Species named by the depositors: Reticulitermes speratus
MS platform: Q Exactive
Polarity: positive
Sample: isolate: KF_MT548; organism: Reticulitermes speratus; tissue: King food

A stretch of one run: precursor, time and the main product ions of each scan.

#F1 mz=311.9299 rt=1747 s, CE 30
| m/z | rel. int. |
|---|---|
| 54.071 | 35 |
| 91.055 | 100 |
| 114.893 | 35 |
| 141.838 | 37 |
| 149.024 | 75 |
| 245.101 | 39 |
| 251.047 | 83 |

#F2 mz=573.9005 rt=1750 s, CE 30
| m/z | rel. int. |
|---|---|
| 59.058 | 59 |
| 112.895 | 70 |
| 122.924 | 100 |
| 145.901 | 66 |
| 340.378 | 74 |
| 363.016 | 76 |
| 509.112 | 76 |
| 532.633 | 75 |

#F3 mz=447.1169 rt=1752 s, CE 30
| m/z | rel. int. |
|---|---|
| 57.071 | 7 |
| 71.086 | 8 |
| 73.048 | 5 |
| 85.102 | 8 |
| 91.058 | 13 |
| 149.024 | 100 |
| 150.027 | 4 |
| 167.034 | 11 |
| 167.055 | 7 |
| 168.056 | 2 |
| 169.052 | 2 |
| 191.070 | 3 |
| 203.128 | 2 |
| 209.081 | 4 |
| 359.027 | 3 |
| 360.029 | 7 |
| 361.027 | 11 |
| 362.027 | 3 |

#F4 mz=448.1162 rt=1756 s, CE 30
| m/z | rel. int. |
|---|---|
| 57.071 | 6 |
| 71.086 | 8 |
| 85.102 | 7 |
| 149.024 | 100 |
| 150.027 | 13 |
| 167.034 | 9 |
| 209.081 | 2 |

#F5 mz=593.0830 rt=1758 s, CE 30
| m/z | rel. int. |
|---|---|
| 141.082 | 92 |
| 266.952 | 84 |
| 347.203 | 100 |
| 357.046 | 86 |
| 418.469 | 99 |
| 508.150 | 87 |

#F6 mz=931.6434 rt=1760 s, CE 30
| m/z | rel. int. |
|---|---|
| 67.607 | 22 |
| 71.673 | 29 |
| 91.592 | 100 |
| 91.598 | 26 |
| 113.520 | 28 |
| 213.634 | 31 |
| 217.957 | 34 |
| 245.248 | 36 |
| 246.491 | 38 |
| 765.708 | 34 |

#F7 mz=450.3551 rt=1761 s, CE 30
| m/z | rel. int. |
|---|---|
| 52.955 | 4 |
| 57.071 | 11 |
| 58.074 | 4 |
| 71.086 | 11 |
| 72.090 | 11 |
| 83.045 | 5 |
| 85.102 | 14 |
| 86.105 | 6 |
| 149.024 | 100 |
| 150.027 | 91 |
| 151.029 | 41 |
| 152.032 | 6 |
| 167.035 | 15 |
| 168.038 | 9 |
| 169.040 | 7 |
| 191.072 | 5 |
| 235.947 | 5 |
| 450.361 | 5 |

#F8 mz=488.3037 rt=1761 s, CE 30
| m/z | rel. int. |
|---|---|
| 50.064 | 9 |
| 73.029 | 13 |
| 73.048 | 13 |
| 89.060 | 100 |
| 91.058 | 13 |
| 102.068 | 30 |
| 122.925 | 32 |
| 124.081 | 17 |
| 133.087 | 67 |
| 136.925 | 14 |
| 152.057 | 12 |
| 161.062 | 13 |
| 167.056 | 20 |
| 177.113 | 21 |
| 359.028 | 71 |
| 460.186 | 15 |

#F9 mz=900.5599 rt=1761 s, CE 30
| m/z | rel. int. |
|---|---|
| 91.966 | 67 |
| 138.084 | 87 |
| 141.895 | 71 |
| 255.222 | 100 |
| 471.873 | 91 |
| 530.572 | 88 |

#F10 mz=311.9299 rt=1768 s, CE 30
| m/z | rel. int. |
|---|---|
| 52.923 | 31 |
| 87.088 | 38 |
| 91.055 | 79 |
| 97.886 | 36 |
| 106.952 | 56 |
| 162.041 | 36 |
| 209.773 | 36 |
| 216.792 | 36 |
| 251.047 | 100 |

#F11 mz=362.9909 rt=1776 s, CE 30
| m/z | rel. int. |
|---|---|
| 90.978 | 22 |
| 111.117 | 35 |
| 251.047 | 100 |
| 253.869 | 26 |

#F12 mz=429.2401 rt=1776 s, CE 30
| m/z | rel. int. |
|---|---|
| 68.892 | 80 |
| 139.112 | 87 |
| 140.907 | 100 |
| 201.102 | 95 |

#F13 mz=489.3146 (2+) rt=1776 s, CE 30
| m/z | rel. int. |
|---|---|
| 72.752 | 10 |
| 83.045 | 10 |
| 89.061 | 100 |
| 91.590 | 18 |
| 91.595 | 23 |
| 102.068 | 10 |
| 108.108 | 9 |
| 110.580 | 8 |
| 122.925 | 12 |
| 131.252 | 10 |
| 133.086 | 71 |
| 144.224 | 10 |
| 156.163 | 9 |
| 177.112 | 20 |
| 221.138 | 13 |
| 448.244 | 11 |
| 501.386 | 13 |
| 885.967 | 12 |

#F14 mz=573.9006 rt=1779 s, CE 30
| m/z | rel. int. |
|---|---|
| 109.008 | 98 |
| 123.116 | 91 |
| 142.035 | 75 |
| 212.041 | 100 |

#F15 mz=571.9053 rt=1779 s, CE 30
| m/z | rel. int. |
|---|---|
| 72.995 | 88 |
| 102.879 | 88 |
| 163.047 | 86 |
| 186.774 | 94 |
| 244.102 | 85 |
| 448.518 | 100 |

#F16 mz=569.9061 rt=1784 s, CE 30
| m/z | rel. int. |
|---|---|
| 51.369 | 16 |
| 56.710 | 19 |
| 60.487 | 22 |
| 91.591 | 100 |
| 94.243 | 19 |
| 119.454 | 22 |
| 195.458 | 23 |
| 255.269 | 23 |

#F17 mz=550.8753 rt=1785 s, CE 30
| m/z | rel. int. |
|---|---|
| 50.959 | 70 |
| 61.068 | 68 |
| 72.087 | 75 |
| 184.932 | 89 |
| 197.960 | 95 |
| 237.984 | 90 |
| 382.308 | 88 |
| 512.191 | 100 |

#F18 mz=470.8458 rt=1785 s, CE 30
| m/z | rel. int. |
|---|---|
| 109.927 | 80 |
| 123.916 | 88 |
| 125.143 | 79 |
| 157.188 | 72 |
| 159.922 | 89 |
| 233.999 | 88 |
| 295.341 | 91 |
| 317.263 | 96 |
| 365.139 | 100 |
| 371.732 | 100 |

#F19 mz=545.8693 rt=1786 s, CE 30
| m/z | rel. int. |
|---|---|
| 51.770 | 27 |
| 57.085 | 25 |
| 59.457 | 27 |
| 68.585 | 32 |
| 91.589 | 63 |
| 91.595 | 100 |
| 107.561 | 29 |
| 114.896 | 31 |
| 141.453 | 36 |
| 235.576 | 33 |
| 253.497 | 35 |
| 522.186 | 35 |

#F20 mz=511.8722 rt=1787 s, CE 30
| m/z | rel. int. |
|---|---|
| 89.060 | 87 |
| 122.924 | 39 |
| 133.086 | 100 |
| 177.112 | 47 |

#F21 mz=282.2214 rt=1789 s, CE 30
| m/z | rel. int. |
|---|---|
| 121.102 | 6 |
| 225.043 | 10 |
| 243.888 | 7 |
| 282.221 | 100 |

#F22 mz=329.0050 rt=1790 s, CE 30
| m/z | rel. int. |
|---|---|
| 98.985 | 100 |
| 116.995 | 4 |
| 122.925 | 3 |
| 124.923 | 4 |
| 159.043 | 7 |
| 174.993 | 9 |
| 175.981 | 2 |
| 176.990 | 3 |
| 184.971 | 2 |

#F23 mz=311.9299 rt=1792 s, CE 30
| m/z | rel. int. |
|---|---|
| 91.055 | 100 |
| 96.923 | 41 |
| 97.944 | 33 |
| 98.985 | 35 |
| 138.062 | 42 |
| 149.024 | 63 |
| 160.901 | 59 |
| 251.046 | 74 |

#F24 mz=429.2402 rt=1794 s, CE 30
| m/z | rel. int. |
|---|---|
| 61.921 | 54 |
| 62.419 | 58 |
| 62.422 | 61 |
| 65.605 | 64 |
| 91.590 | 100 |
| 91.595 | 76 |
| 169.540 | 71 |

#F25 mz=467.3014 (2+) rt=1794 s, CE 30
| m/z | rel. int. |
|---|---|
| 73.029 | 8 |
| 80.055 | 16 |
| 89.060 | 100 |
| 91.593 | 28 |
| 102.068 | 12 |
| 124.081 | 10 |
| 133.086 | 80 |
| 149.119 | 8 |
| 164.105 | 11 |
| 177.112 | 32 |
| 256.103 | 8 |
| 258.985 | 8 |
| 267.589 | 8 |
| 330.986 | 8 |
| 371.086 | 8 |
| 457.347 | 10 |
| 720.715 | 9 |
| 928.145 | 10 |

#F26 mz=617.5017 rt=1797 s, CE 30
| m/z | rel. int. |
|---|---|
| 67.055 | 23 |
| 79.112 | 19 |
| 208.206 | 94 |
| 209.210 | 25 |
| 308.295 | 56 |
| 474.464 | 100 |
| 475.472 | 34 |
| 492.478 | 71 |
| 548.865 | 22 |

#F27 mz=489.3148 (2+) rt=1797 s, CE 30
| m/z | rel. int. |
|---|---|
| 80.055 | 9 |
| 83.772 | 8 |
| 87.045 | 15 |
| 89.060 | 100 |
| 91.591 | 23 |
| 102.068 | 12 |
| 122.925 | 10 |
| 133.086 | 63 |
| 145.004 | 8 |
| 149.117 | 10 |
| 177.113 | 21 |
| 283.173 | 9 |
| 301.047 | 8 |
| 318.428 | 9 |
| 351.195 | 8 |
| 474.783 | 8 |
| 510.866 | 8 |
| 883.389 | 9 |

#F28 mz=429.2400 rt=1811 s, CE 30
| m/z | rel. int. |
|---|---|
| 55.044 | 85 |
| 75.947 | 90 |
| 86.051 | 74 |
| 117.867 | 86 |
| 184.880 | 94 |
| 306.345 | 100 |

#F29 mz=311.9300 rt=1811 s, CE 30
| m/z | rel. int. |
|---|---|
| 64.993 | 31 |
| 73.880 | 30 |
| 83.884 | 31 |
| 91.055 | 68 |
| 98.053 | 32 |
| 106.951 | 60 |
| 149.024 | 41 |
| 224.880 | 35 |
| 251.047 | 100 |

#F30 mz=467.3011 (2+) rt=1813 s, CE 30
| m/z | rel. int. |
|---|---|
| 73.029 | 12 |
| 80.055 | 7 |
| 82.408 | 7 |
| 86.221 | 7 |
| 89.061 | 100 |
| 91.592 | 30 |
| 102.068 | 9 |
| 124.082 | 9 |
| 133.086 | 63 |
| 134.089 | 12 |
| 141.973 | 9 |
| 150.200 | 8 |
| 177.112 | 23 |
| 186.118 | 9 |
| 199.125 | 8 |
| 280.212 | 9 |
| 524.484 | 9 |
| 744.290 | 8 |

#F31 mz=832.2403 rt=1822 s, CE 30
| m/z | rel. int. |
|---|---|
| 80.981 | 64 |
| 96.890 | 71 |
| 200.965 | 67 |
| 225.044 | 89 |
| 239.096 | 98 |
| 288.970 | 66 |
| 355.072 | 79 |
| 571.279 | 87 |
| 639.681 | 78 |
| 661.101 | 70 |
| 776.798 | 100 |

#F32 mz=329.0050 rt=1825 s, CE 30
| m/z | rel. int. |
|---|---|
| 98.985 | 100 |
| 116.995 | 3 |
| 124.923 | 3 |
| 159.042 | 5 |
| 174.993 | 7 |
| 176.990 | 4 |

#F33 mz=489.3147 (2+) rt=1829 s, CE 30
| m/z | rel. int. |
|---|---|
| 73.403 | 10 |
| 85.924 | 12 |
| 89.061 | 100 |
| 91.593 | 51 |
| 102.068 | 13 |
| 106.400 | 11 |
| 109.320 | 12 |
| 122.925 | 19 |
| 133.086 | 77 |
| 155.098 | 14 |
| 177.112 | 28 |
| 254.887 | 13 |
| 273.936 | 12 |
| 397.993 | 12 |
| 459.423 | 12 |
| 474.635 | 13 |
| 528.586 | 15 |
| 591.758 | 14 |

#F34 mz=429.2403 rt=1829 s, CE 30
| m/z | rel. int. |
|---|---|
| 104.104 | 88 |
| 113.958 | 100 |
| 139.915 | 84 |
| 193.844 | 86 |

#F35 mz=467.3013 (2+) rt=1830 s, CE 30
| m/z | rel. int. |
|---|---|
| 74.429 | 10 |
| 80.055 | 16 |
| 80.868 | 9 |
| 82.313 | 9 |
| 87.044 | 12 |
| 89.061 | 100 |
| 89.613 | 10 |
| 91.590 | 20 |
| 91.595 | 15 |
| 102.068 | 21 |
| 126.526 | 11 |
| 133.086 | 97 |
| 177.112 | 27 |
| 574.091 | 11 |
| 581.099 | 13 |

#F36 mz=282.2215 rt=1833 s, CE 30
| m/z | rel. int. |
|---|---|
| 82.937 | 6 |
| 90.977 | 7 |
| 124.883 | 7 |
| 151.030 | 7 |
| 217.861 | 8 |
| 223.064 | 8 |
| 225.044 | 14 |
| 273.304 | 8 |
| 282.222 | 100 |

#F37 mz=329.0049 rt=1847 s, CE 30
| m/z | rel. int. |
|---|---|
| 98.985 | 100 |
| 116.995 | 2 |
| 122.925 | 4 |
| 125.835 | 2 |
| 159.042 | 8 |
| 174.992 | 12 |
| 176.990 | 4 |

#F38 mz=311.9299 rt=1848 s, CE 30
| m/z | rel. int. |
|---|---|
| 63.889 | 32 |
| 90.977 | 41 |
| 91.055 | 100 |
| 106.951 | 44 |
| 130.845 | 35 |
| 149.024 | 66 |
| 176.875 | 38 |
| 182.908 | 36 |
| 251.048 | 58 |

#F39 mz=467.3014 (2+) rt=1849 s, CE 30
| m/z | rel. int. |
|---|---|
| 73.029 | 9 |
| 87.045 | 14 |
| 89.061 | 100 |
| 90.063 | 10 |
| 91.592 | 30 |
| 99.842 | 6 |
| 102.068 | 18 |
| 124.081 | 6 |
| 133.086 | 83 |
| 150.253 | 8 |
| 155.099 | 20 |
| 163.180 | 6 |
| 177.112 | 31 |
| 182.393 | 7 |
| 233.541 | 8 |
| 250.061 | 8 |
| 363.308 | 7 |
| 449.943 | 7 |

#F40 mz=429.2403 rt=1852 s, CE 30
| m/z | rel. int. |
|---|---|
| 55.907 | 70 |
| 55.910 | 62 |
| 57.972 | 65 |
| 84.000 | 74 |
| 111.985 | 82 |
| 150.135 | 88 |
| 217.227 | 86 |
| 296.356 | 100 |
| 333.983 | 91 |
| 363.232 | 89 |
| 405.772 | 86 |

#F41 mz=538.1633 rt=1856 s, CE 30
| m/z | rel. int. |
|---|---|
| 91.058 | 33 |
| 149.045 | 13 |
| 167.056 | 58 |
| 219.063 | 10 |
| 223.064 | 13 |
| 225.043 | 16 |
| 239.095 | 13 |
| 281.050 | 13 |
| 299.061 | 100 |
| 300.062 | 69 |
| 301.059 | 74 |
| 302.061 | 15 |
| 344.973 | 13 |
| 345.976 | 17 |
| 346.974 | 17 |
| 361.028 | 11 |
| 417.035 | 18 |
| 491.127 | 10 |

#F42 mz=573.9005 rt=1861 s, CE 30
| m/z | rel. int. |
|---|---|
| 50.003 | 36 |
| 80.946 | 47 |
| 111.029 | 47 |
| 164.028 | 59 |
| 208.837 | 56 |
| 225.995 | 58 |
| 426.799 | 100 |
| 489.806 | 57 |

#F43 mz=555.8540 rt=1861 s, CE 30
| m/z | rel. int. |
|---|---|
| 50.106 | 16 |
| 54.694 | 18 |
| 58.698 | 20 |
| 59.730 | 22 |
| 64.701 | 20 |
| 91.591 | 100 |
| 122.925 | 30 |
| 225.945 | 28 |
| 351.003 | 26 |
| 459.596 | 24 |

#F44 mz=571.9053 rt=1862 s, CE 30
| m/z | rel. int. |
|---|---|
| 67.111 | 18 |
| 79.091 | 19 |
| 91.593 | 100 |
| 98.548 | 23 |
| 118.480 | 23 |
| 127.471 | 21 |
| 133.227 | 23 |
| 208.740 | 24 |
| 243.531 | 23 |
| 279.993 | 32 |
| 500.503 | 27 |

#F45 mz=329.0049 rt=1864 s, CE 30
| m/z | rel. int. |
|---|---|
| 98.985 | 100 |
| 116.995 | 3 |
| 119.083 | 2 |
| 159.042 | 8 |
| 174.992 | 10 |
| 176.990 | 6 |

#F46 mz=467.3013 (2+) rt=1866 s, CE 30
| m/z | rel. int. |
|---|---|
| 80.055 | 10 |
| 87.045 | 17 |
| 89.060 | 100 |
| 91.593 | 17 |
| 102.068 | 15 |
| 106.951 | 8 |
| 120.023 | 8 |
| 121.361 | 8 |
| 124.081 | 9 |
| 133.086 | 95 |
| 146.969 | 8 |
| 152.953 | 9 |
| 155.099 | 10 |
| 177.113 | 36 |
| 391.595 | 10 |
| 539.754 | 11 |
| 572.973 | 11 |
| 664.500 | 9 |

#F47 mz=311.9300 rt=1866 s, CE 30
| m/z | rel. int. |
|---|---|
| 83.059 | 44 |
| 91.055 | 76 |
| 106.951 | 84 |
| 121.890 | 54 |
| 144.960 | 53 |
| 149.024 | 74 |
| 176.877 | 70 |
| 251.047 | 100 |
| 264.161 | 59 |
| 280.207 | 54 |
| 289.098 | 64 |

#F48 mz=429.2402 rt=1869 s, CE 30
| m/z | rel. int. |
|---|---|
| 50.410 | 40 |
| 51.867 | 32 |
| 53.347 | 32 |
| 55.484 | 38 |
| 67.115 | 36 |
| 85.949 | 46 |
| 91.592 | 100 |
| 182.695 | 56 |

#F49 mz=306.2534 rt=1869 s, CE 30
| m/z | rel. int. |
|---|---|
| 69.071 | 38 |
| 70.074 | 17 |
| 71.050 | 3 |
| 111.117 | 100 |
| 112.121 | 84 |
| 113.124 | 9 |
| 199.169 | 4 |
| 200.173 | 8 |

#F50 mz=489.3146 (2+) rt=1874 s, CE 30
| m/z | rel. int. |
|---|---|
| 80.056 | 21 |
| 87.045 | 17 |
| 89.061 | 100 |
| 91.590 | 34 |
| 91.596 | 31 |
| 107.802 | 13 |
| 120.584 | 13 |
| 122.925 | 29 |
| 133.086 | 91 |
| 140.218 | 13 |
| 177.113 | 38 |
| 230.822 | 15 |
| 271.168 | 14 |
| 334.524 | 13 |
| 678.725 | 14 |
| 836.280 | 18 |

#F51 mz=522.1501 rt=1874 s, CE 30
| m/z | rel. int. |
|---|---|
| 65.083 | 8 |
| 73.047 | 10 |
| 91.058 | 19 |
| 92.891 | 8 |
| 93.060 | 8 |
| 167.056 | 38 |
| 239.095 | 8 |
| 281.052 | 11 |
| 299.062 | 100 |
| 300.062 | 29 |
| 344.976 | 15 |
| 359.028 | 16 |
| 390.857 | 8 |
| 415.036 | 10 |

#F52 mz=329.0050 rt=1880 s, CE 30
| m/z | rel. int. |
|---|---|
| 98.985 | 100 |
| 124.923 | 4 |
| 159.042 | 7 |
| 174.992 | 9 |
| 176.990 | 6 |

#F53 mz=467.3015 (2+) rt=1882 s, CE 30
| m/z | rel. int. |
|---|---|
| 73.029 | 9 |
| 80.055 | 9 |
| 87.045 | 13 |
| 89.061 | 100 |
| 91.592 | 18 |
| 94.280 | 6 |
| 102.068 | 17 |
| 107.851 | 7 |
| 124.081 | 10 |
| 133.086 | 82 |
| 154.949 | 7 |
| 158.099 | 7 |
| 176.110 | 7 |
| 177.113 | 28 |
| 195.697 | 8 |
| 293.660 | 7 |
| 546.446 | 8 |

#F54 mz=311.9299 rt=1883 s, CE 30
| m/z | rel. int. |
|---|---|
| 52.923 | 35 |
| 52.968 | 43 |
| 91.055 | 76 |
| 98.985 | 60 |
| 104.106 | 45 |
| 149.023 | 100 |
| 160.901 | 45 |
| 251.048 | 82 |

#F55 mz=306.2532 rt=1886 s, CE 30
| m/z | rel. int. |
|---|---|
| 69.071 | 36 |
| 70.074 | 16 |
| 71.050 | 3 |
| 111.117 | 100 |
| 112.121 | 79 |
| 113.124 | 8 |
| 199.170 | 4 |
| 200.173 | 8 |
| 201.175 | 3 |

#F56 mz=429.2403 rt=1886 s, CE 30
| m/z | rel. int. |
|---|---|
| 55.060 | 57 |
| 76.974 | 69 |
| 117.912 | 70 |
| 132.111 | 89 |
| 241.199 | 83 |
| 256.734 | 100 |
| 258.806 | 84 |
| 266.186 | 89 |
| 397.310 | 86 |
| 403.666 | 82 |

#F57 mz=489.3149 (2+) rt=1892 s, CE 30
| m/z | rel. int. |
|---|---|
| 73.849 | 11 |
| 79.046 | 10 |
| 85.917 | 11 |
| 87.045 | 23 |
| 89.060 | 100 |
| 91.589 | 16 |
| 91.595 | 34 |
| 122.925 | 26 |
| 133.086 | 89 |
| 155.100 | 14 |
| 177.113 | 33 |
| 943.515 | 14 |

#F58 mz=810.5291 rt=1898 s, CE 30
| m/z | rel. int. |
|---|---|
| 83.086 | 56 |
| 339.290 | 100 |
| 363.174 | 66 |
| 649.963 | 63 |

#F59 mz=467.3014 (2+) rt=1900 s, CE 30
| m/z | rel. int. |
|---|---|
| 66.130 | 8 |
| 73.029 | 10 |
| 73.066 | 8 |
| 87.045 | 8 |
| 89.061 | 100 |
| 91.592 | 20 |
| 102.069 | 13 |
| 120.049 | 12 |
| 124.082 | 10 |
| 125.715 | 9 |
| 133.086 | 86 |
| 177.112 | 25 |
| 199.125 | 11 |
| 201.645 | 9 |
| 321.677 | 11 |
| 335.146 | 9 |
| 801.004 | 9 |
| 801.157 | 13 |

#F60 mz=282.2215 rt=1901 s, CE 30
| m/z | rel. int. |
|---|---|
| 57.071 | 5 |
| 222.778 | 7 |
| 223.064 | 10 |
| 225.043 | 13 |
| 279.910 | 6 |
| 282.222 | 100 |

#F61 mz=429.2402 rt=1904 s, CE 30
| m/z | rel. int. |
|---|---|
| 56.956 | 48 |
| 122.924 | 100 |
| 124.923 | 70 |
| 130.926 | 63 |
| 156.082 | 70 |
| 200.112 | 66 |
| 269.909 | 71 |
| 277.776 | 62 |
| 327.078 | 99 |
| 345.114 | 58 |
| 426.178 | 69 |

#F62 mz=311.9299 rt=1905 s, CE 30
| m/z | rel. int. |
|---|---|
| 58.912 | 42 |
| 91.055 | 84 |
| 106.951 | 41 |
| 149.024 | 65 |
| 176.876 | 62 |
| 179.143 | 50 |
| 251.047 | 100 |
| 266.915 | 48 |
| 295.709 | 53 |

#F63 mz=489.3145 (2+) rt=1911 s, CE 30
| m/z | rel. int. |
|---|---|
| 73.029 | 16 |
| 87.045 | 14 |
| 89.061 | 100 |
| 91.591 | 48 |
| 91.597 | 26 |
| 116.883 | 12 |
| 122.925 | 30 |
| 124.081 | 12 |
| 133.087 | 92 |
| 162.594 | 12 |
| 177.111 | 14 |
| 199.204 | 14 |
| 305.675 | 16 |
| 307.958 | 12 |
| 512.434 | 14 |
| 570.105 | 14 |
| 786.185 | 14 |
| 896.895 | 16 |

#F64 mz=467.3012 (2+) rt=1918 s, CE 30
| m/z | rel. int. |
|---|---|
| 73.029 | 7 |
| 80.056 | 13 |
| 87.045 | 11 |
| 89.061 | 100 |
| 91.591 | 30 |
| 91.597 | 16 |
| 133.086 | 78 |
| 155.099 | 9 |
| 177.113 | 33 |
| 194.707 | 10 |
| 221.140 | 8 |
| 333.605 | 10 |

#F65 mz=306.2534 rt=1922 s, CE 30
| m/z | rel. int. |
|---|---|
| 69.071 | 37 |
| 70.074 | 17 |
| 71.050 | 3 |
| 111.117 | 100 |
| 112.121 | 86 |
| 113.124 | 8 |
| 199.169 | 4 |
| 200.173 | 8 |
| 201.176 | 2 |

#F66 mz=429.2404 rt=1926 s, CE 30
| m/z | rel. int. |
|---|---|
| 56.028 | 67 |
| 67.092 | 94 |
| 122.925 | 99 |
| 238.206 | 100 |
| 249.302 | 90 |
| 262.795 | 92 |
| 285.037 | 85 |

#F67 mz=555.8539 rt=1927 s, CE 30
| m/z | rel. int. |
|---|---|
| 118.116 | 60 |
| 343.281 | 71 |
| 476.310 | 81 |
| 498.413 | 100 |
| 515.996 | 61 |

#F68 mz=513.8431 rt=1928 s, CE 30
| m/z | rel. int. |
|---|---|
| 68.593 | 23 |
| 91.589 | 55 |
| 91.595 | 100 |
| 139.914 | 32 |
| 147.558 | 32 |
| 221.308 | 31 |
| 429.423 | 32 |
| 429.785 | 28 |

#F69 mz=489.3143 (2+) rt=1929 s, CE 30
| m/z | rel. int. |
|---|---|
| 69.311 | 10 |
| 72.359 | 10 |
| 73.029 | 14 |
| 89.061 | 100 |
| 91.590 | 51 |
| 91.596 | 34 |
| 102.068 | 14 |
| 107.765 | 13 |
| 112.992 | 12 |
| 122.925 | 20 |
| 133.087 | 84 |
| 134.089 | 13 |
| 167.909 | 12 |
| 177.112 | 37 |
| 220.675 | 12 |
| 231.227 | 11 |
| 415.283 | 12 |

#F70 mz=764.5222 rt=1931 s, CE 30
| m/z | rel. int. |
|---|---|
| 337.273 | 97 |
| 350.186 | 86 |
| 431.968 | 100 |
| 544.720 | 89 |

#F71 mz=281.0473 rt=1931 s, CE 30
| m/z | rel. int. |
|---|---|
| 57.071 | 15 |
| 90.977 | 12 |
| 112.896 | 11 |
| 118.943 | 9 |
| 135.946 | 47 |
| 149.024 | 100 |
| 150.027 | 100 |
| 151.029 | 25 |
| 153.957 | 44 |
| 160.990 | 16 |
| 162.969 | 7 |
| 177.993 | 9 |
| 179.000 | 23 |
| 191.071 | 9 |
| 192.818 | 8 |
| 196.004 | 9 |
| 221.048 | 14 |
| 239.095 | 12 |

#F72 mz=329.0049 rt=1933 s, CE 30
| m/z | rel. int. |
|---|---|
| 98.985 | 100 |
| 116.996 | 2 |
| 124.923 | 3 |
| 159.042 | 6 |
| 174.993 | 10 |
| 176.990 | 5 |

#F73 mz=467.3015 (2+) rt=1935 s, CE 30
| m/z | rel. int. |
|---|---|
| 73.029 | 12 |
| 73.066 | 7 |
| 80.004 | 6 |
| 80.056 | 6 |
| 87.045 | 14 |
| 89.061 | 100 |
| 91.590 | 9 |
| 91.595 | 9 |
| 102.068 | 11 |
| 133.086 | 81 |
| 139.916 | 6 |
| 149.118 | 11 |
| 177.113 | 32 |
| 221.139 | 7 |
| 223.098 | 7 |
| 328.807 | 6 |
| 354.548 | 6 |
| 394.375 | 7 |

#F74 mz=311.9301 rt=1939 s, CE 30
| m/z | rel. int. |
|---|---|
| 53.925 | 58 |
| 69.090 | 67 |
| 83.951 | 59 |
| 91.054 | 83 |
| 112.980 | 73 |
| 130.052 | 76 |
| 146.111 | 82 |
| 187.199 | 85 |
| 251.048 | 100 |
